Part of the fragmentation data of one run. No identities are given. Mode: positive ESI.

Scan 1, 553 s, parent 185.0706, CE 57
big peaks | 72.076, 87.100, 98.984, 125.000, 126.003
mid-size peaks | 60.081, 61.084, 71.073, 105.110
small peaks | 58.065

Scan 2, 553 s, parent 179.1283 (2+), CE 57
big peaks | 58.065, 67.054, 70.065, 84.081, 147.612, 152.071, 179.128, 228.171, 229.155
mid-size peaks | 92.078

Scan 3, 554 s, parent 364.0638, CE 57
big peaks | 53.928, 134.045, 217.786, 321.995

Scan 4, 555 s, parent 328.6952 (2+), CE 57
big peaks | 70.065, 98.984, 328.696
mid-size peaks | 60.045, 72.081, 112.087, 175.119
small peaks | 60.056, 169.133, 319.690

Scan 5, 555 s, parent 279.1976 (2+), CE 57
big peaks | 70.065, 86.096, 279.197
mid-size peaks | 60.056, 112.087, 175.119
small peaks | 71.049, 116.070, 225.170, 270.685

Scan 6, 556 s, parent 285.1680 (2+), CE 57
big peaks | 70.065, 285.168
mid-size peaks | 72.081, 84.081, 129.102, 130.086, 147.113, 199.108, 227.103, 343.233

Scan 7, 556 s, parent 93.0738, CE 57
big peaks | 66.050, 83.989, 93.074

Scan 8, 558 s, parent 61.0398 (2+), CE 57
big peaks | 61.040
small peaks | 57.321, 67.248, 72.273, 92.295, 93.234, 93.573, 121.543

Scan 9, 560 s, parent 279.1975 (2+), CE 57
big peaks | 70.065, 279.197
mid-size peaks | 60.056, 86.096, 112.087, 175.120
small peaks | 71.049, 116.071, 149.023, 270.684

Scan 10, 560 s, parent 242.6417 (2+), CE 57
big peaks | 58.065, 84.081, 88.039, 185.128, 240.170, 242.642
mid-size peaks | 67.054, 70.065, 134.045, 306.218

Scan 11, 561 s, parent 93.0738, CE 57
big peaks | 68.038, 68.042, 69.710, 81.623, 93.074

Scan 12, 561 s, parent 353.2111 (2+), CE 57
big peaks | 70.065, 353.211
mid-size peaks | 71.060, 120.081
small peaks | 71.049, 103.054, 115.086, 203.149, 309.671, 660.358

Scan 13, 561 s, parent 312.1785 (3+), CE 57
big peaks | 70.065, 312.178
mid-size peaks | 71.060, 120.081
small peaks | 71.049, 95.060, 115.087, 203.151, 253.664, 445.234

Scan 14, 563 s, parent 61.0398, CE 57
big peaks | 61.040
small peaks | 51.110, 55.765

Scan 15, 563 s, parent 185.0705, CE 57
big peaks | 87.100, 98.984, 125.000, 126.003
mid-size peaks | 60.081, 61.084, 71.073, 72.076
small peaks | 86.096, 105.110

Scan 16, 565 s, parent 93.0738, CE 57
big peaks | 67.226, 68.369, 78.469, 93.074

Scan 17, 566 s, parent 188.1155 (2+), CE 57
big peaks | 56.050, 58.065, 84.044, 100.592, 102.055, 117.102, 133.597, 165.113, 183.149, 188.116

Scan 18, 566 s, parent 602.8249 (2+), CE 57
big peaks | 84.044, 84.081, 129.102, 136.076, 602.825
mid-size peaks | 91.054, 115.087, 119.049, 126.102, 529.792

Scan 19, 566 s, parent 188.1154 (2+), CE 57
big peaks | 60.081, 84.044, 84.081, 85.048, 102.055, 117.102, 130.086, 134.098, 165.615, 184.153

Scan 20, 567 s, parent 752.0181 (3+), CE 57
big peaks | 344.108, 472.168, 543.204, 763.885, 764.386, 792.396, 820.907, 821.407, 856.425, 856.926

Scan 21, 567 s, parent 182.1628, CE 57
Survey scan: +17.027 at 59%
big peaks | 60.056, 77.109, 123.115, 182.163
mid-size peaks | 76.103, 137.141, 165.136
small peaks | 119.131

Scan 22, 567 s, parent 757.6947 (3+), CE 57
big peaks | 344.108, 472.167, 543.203, 763.884, 764.385, 792.397, 820.907, 821.408, 856.426, 856.925

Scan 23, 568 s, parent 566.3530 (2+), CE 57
big peaks | 566.353
mid-size peaks | 98.060, 169.108, 341.230
small peaks | 88.087, 112.087, 126.055, 155.081, 203.150, 313.235

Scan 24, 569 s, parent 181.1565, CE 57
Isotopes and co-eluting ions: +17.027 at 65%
big peaks | 60.056, 76.103, 181.156
mid-size peaks | 122.108, 136.135, 164.130
small peaks | 75.096

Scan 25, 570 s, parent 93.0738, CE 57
big peaks | 51.532, 62.453, 76.430, 93.074

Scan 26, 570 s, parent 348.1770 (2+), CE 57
big peaks | 60.045, 70.065, 84.044, 105.066, 136.062, 216.098, 480.256
mid-size peaks | 181.061, 339.666, 591.287

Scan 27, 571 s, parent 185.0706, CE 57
big peaks | 72.076, 87.100, 98.984, 125.000, 126.003
mid-size peaks | 60.081, 61.084, 71.073
small peaks | 57.053, 105.110

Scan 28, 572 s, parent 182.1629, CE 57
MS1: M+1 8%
big peaks | 60.056, 77.109, 182.163
mid-size peaks | 76.103, 123.115, 137.141, 165.136
small peaks | 61.062

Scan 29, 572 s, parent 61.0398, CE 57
big peaks | 61.040

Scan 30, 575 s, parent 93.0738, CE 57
big peaks | 60.170, 66.804, 69.126, 70.351, 72.720, 91.295, 93.074

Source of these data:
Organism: Homo sapiens
MS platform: Thermo Q Exactive HF hybrid Orbitrap
Material: A549 cells
Time: 4 days
Treatment: mock infection (DMEM only)
Strain: A549
This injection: genotype: Human
Study: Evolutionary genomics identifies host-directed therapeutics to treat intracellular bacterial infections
